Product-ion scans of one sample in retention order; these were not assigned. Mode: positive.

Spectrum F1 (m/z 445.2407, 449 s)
445.2407:100 443.3425:87 391.1826:1 390.1807:7 389.1773:42 372.1694:1 371.1663:8 345.1859:3 344.1776:1 343.1702:8 334.1194:3 333.1135:21 316.1067:5 315.1024:30 289.1221:3 288.1100:1 287.1066:6 277.0508:5 260.0428:2 259.0390:24 233.0964:2 233.0583:1 231.0446:3 202.9753:2 197.0827:2 195.0434:1 180.0749:3 179.0711:29 177.0318:8 159.0211:3

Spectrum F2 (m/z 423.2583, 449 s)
311.1318:1 255.0669:1 237.0567:4 199.0035:14 182.9976:1 181.9962:3 180.9926:100 171.0082:1 163.9857:1 162.9818:32 154.0009:1 152.9973:42 134.9861:9

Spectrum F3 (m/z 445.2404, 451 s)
445.2405:58 443.3423:100 390.1802:5 389.1767:28 371.1663:5 345.1851:2 343.1718:5 334.1167:2 333.1132:13 316.1051:2 315.1028:19 289.1220:2 287.1061:5 277.0486:2 260.0409:1 259.0388:17 231.0435:2 197.0816:2 180.0748:2 179.0704:19 177.0320:4 159.0214:3

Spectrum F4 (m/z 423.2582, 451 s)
311.1309:1 255.0663:1 237.0567:4 199.0036:15 182.9963:1 181.9959:4 180.9926:100 171.0079:1 163.9853:2 162.9817:31 154.0018:1 152.9970:43 134.9862:11 106.9902:1

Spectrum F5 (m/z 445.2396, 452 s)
445.2399:12 443.3415:100 389.1761:5 343.1691:1 333.1112:2 315.1015:4 259.0377:4 179.0702:4 177.0316:1

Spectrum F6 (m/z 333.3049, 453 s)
331.2125:5 215.0229:4 179.0039:4 167.0230:3 150.0655:11 149.0624:100 105.0348:19 91.0570:4

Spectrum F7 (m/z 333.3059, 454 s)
331.2233:5 215.0250:7 151.0718:4 150.0660:14 149.0623:100 149.0156:4 105.0348:22

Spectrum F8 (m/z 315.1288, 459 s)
150.0649:11 149.0618:100 105.0351:37 95.0509:2

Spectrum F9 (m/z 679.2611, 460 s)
677.4926:27 367.1495:5 366.1464:25 365.1416:100 338.1178:8 337.1093:51 184.0763:4

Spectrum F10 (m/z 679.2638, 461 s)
677.4901:32 367.1490:4 366.1452:22 365.1421:100 338.1136:10 337.1098:46 184.0768:3

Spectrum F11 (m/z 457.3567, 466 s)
457.3576:100 149.0609:13

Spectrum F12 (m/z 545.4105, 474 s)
545.4089:100 338.1176:10 337.1090:38 149.9180:5

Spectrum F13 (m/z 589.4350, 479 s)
589.4376:100 587.4072:2 559.0249:2 558.0296:4 429.3711:2 412.3712:2 411.3702:21 337.1129:2

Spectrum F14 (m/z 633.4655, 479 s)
633.4634:100 631.4665:5 337.1128:5

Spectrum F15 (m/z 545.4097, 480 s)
545.4111:100 337.1096:13 233.0825:3

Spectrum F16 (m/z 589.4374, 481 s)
589.4368:100 558.0236:15 412.3738:10 411.3711:56 337.1096:9

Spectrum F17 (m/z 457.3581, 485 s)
457.3564:100 455.3574:17 437.3510:4 421.3481:17 337.1085:4 149.0620:8

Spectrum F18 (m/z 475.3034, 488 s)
419.2455:11 364.1840:18 363.1777:100 337.1046:8 309.1244:7 308.1179:22 307.1140:87 307.0425:6 252.0551:10 251.0492:81 172.1185:5 116.0529:11

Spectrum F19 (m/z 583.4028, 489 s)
583.4019:100 558.0250:14 337.1072:8

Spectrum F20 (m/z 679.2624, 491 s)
367.1460:3 366.1442:21 365.1413:100 365.0490:2 338.1147:8 337.1100:43 184.0746:4

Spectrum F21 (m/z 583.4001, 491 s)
583.4028:100 581.4090:7 558.0267:13 337.1133:11 267.1618:6

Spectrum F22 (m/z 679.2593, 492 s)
366.1451:25 365.1411:100 339.1211:2 338.1133:10 337.1095:49 243.0909:1 184.0741:6

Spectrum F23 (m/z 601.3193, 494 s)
601.3184:100 546.2644:3 545.2557:16 528.2544:3 527.2480:14 501.2642:5 500.2546:3 499.2484:17 490.1912:1 489.1955:2 486.2807:2 471.1809:11 446.1985:1 445.2110:2 444.1867:1 443.1886:4 427.1889:2 415.1233:2 371.1246:2 365.1436:2 316.1010:5 315.1013:36 261.1152:2 260.0407:3 259.0395:15 258.9916:2 241.0267:3 215.0455:1 195.0445:1 179.0706:12 177.0316:2 159.0231:2

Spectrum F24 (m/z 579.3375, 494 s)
449.2012:7 393.1365:7 375.1247:6 347.1349:3 337.1100:3 337.0748:2 320.0713:2 319.0612:18 293.1187:4 291.0642:4 281.0087:4 275.0772:3 264.0045:11 262.9995:100 245.9940:3 244.9872:21 238.0549:3 237.0557:10 236.0066:4 235.0027:52 219.0073:7 216.9982:7 207.0082:4 199.0040:11 191.0130:4 188.9940:2 180.9918:54 162.9806:10 152.9975:8 145.0052:3 134.9858:3

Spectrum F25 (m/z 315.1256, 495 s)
151.0654:3 150.0651:12 149.0612:100 106.0415:4 105.0346:41 95.0488:2

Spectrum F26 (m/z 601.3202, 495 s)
601.3196:100 546.2583:4 545.2567:18 528.2479:5 527.2448:14 502.2606:1 501.2662:2 500.2579:3 499.2541:10 489.1914:1 473.1773:1 472.1879:2 471.1826:6 453.1735:1 445.1998:1 443.1882:4 427.1891:1 425.1739:1 415.1250:1 397.1078:2 371.1267:1 365.1380:2 333.1114:1 317.1049:1 316.1039:5 315.1021:35 260.0434:1 259.0386:13 241.0295:1 233.0892:1 215.0495:3 180.0753:1 179.0705:12 177.0299:2 159.0201:1 102.9596:1

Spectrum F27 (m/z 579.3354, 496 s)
523.2676:1 451.2081:2 450.2004:2 449.2029:5 441.1780:1 393.1361:3 393.1091:1 375.1212:2 347.1297:2 337.1088:2 337.0768:2 320.0625:1 319.0631:12 293.1201:3 291.0663:2 281.0112:5 275.0725:5 265.0072:2 264.0040:9 262.9990:100 245.9879:1 244.9867:14 237.0556:8 236.0071:3 235.0034:30 219.0092:8 216.9901:6 199.0040:7 191.0130:3 188.9999:2 181.9986:3 180.9916:45 162.9808:6 152.9970:8 145.0057:3

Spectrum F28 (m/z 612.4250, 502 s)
612.4213:100 610.3476:16 609.3474:31 389.2499:4 337.1046:5 315.0974:4 117.0927:6

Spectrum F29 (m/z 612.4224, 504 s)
612.4228:100 610.3512:14 609.3458:29 505.3422:4 365.1408:4 337.1114:6 117.0925:7

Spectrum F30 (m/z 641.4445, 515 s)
641.4456:100 365.1409:3 337.1112:8 283.2714:4

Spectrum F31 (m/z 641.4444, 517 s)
641.4442:100 337.1070:4 117.0931:4

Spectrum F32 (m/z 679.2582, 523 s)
677.4645:3 367.1469:4 366.1433:24 365.1399:100 339.1062:1 338.1139:11 337.1084:52 243.1013:2 184.0731:1

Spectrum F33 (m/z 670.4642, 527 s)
670.4652:100 668.6242:4 337.1075:9 117.0910:6

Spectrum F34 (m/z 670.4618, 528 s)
670.4628:100 622.4302:2 621.4180:3 563.3875:3 338.1152:2 337.1105:3

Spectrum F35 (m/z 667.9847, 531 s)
505.3329:69 447.2921:86 389.2567:57 337.1088:94 175.1357:61 117.0915:100

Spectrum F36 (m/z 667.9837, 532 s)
650.6083:45 563.3840:49 447.2929:48 337.1100:100 233.1800:44 117.0948:81 99.0824:51

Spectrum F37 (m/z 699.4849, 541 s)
699.4862:100 679.4584:1 621.4171:3 563.3766:2 505.3410:2 448.3062:2 447.2998:3 389.2555:2 337.1096:4 233.1748:2 186.1263:2 184.0755:51 175.1334:2 157.1040:3 124.9980:2 117.0927:3 115.0751:2 86.0975:2

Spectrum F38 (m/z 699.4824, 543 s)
699.4854:100 679.4677:1 621.4200:3 564.3867:2 563.3831:3 506.3422:2 505.3424:3 448.2981:2 447.2977:2 389.2498:2 338.1111:2 337.1047:2 331.2152:3 185.0812:2 184.0755:41 175.1367:2 117.0924:5

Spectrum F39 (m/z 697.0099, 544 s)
621.4207:33 563.3835:48 506.3411:39 505.3326:78 503.3228:42 447.2964:95 389.2570:68 371.2475:47 337.1030:47 313.1980:45 233.1772:38 186.1237:55 175.1348:85 157.1057:60 117.0895:100 115.0750:57

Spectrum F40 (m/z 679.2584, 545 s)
677.4518:2 677.4171:1 367.1447:4 366.1411:19 365.1391:100 365.0438:1 339.1165:3 338.1113:10 338.0600:1 337.1083:46 175.1340:2 157.1239:1 117.0947:2 115.0762:1 108.0863:1 87.0452:2

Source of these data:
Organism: Homo sapiens
Mass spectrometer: maXis
Preparation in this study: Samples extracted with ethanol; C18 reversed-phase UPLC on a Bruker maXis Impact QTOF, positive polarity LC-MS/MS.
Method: C18 RP-UPLC maXis Impact positive mode
Clinical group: healthy late preterm infant
Material: feces
Keywords: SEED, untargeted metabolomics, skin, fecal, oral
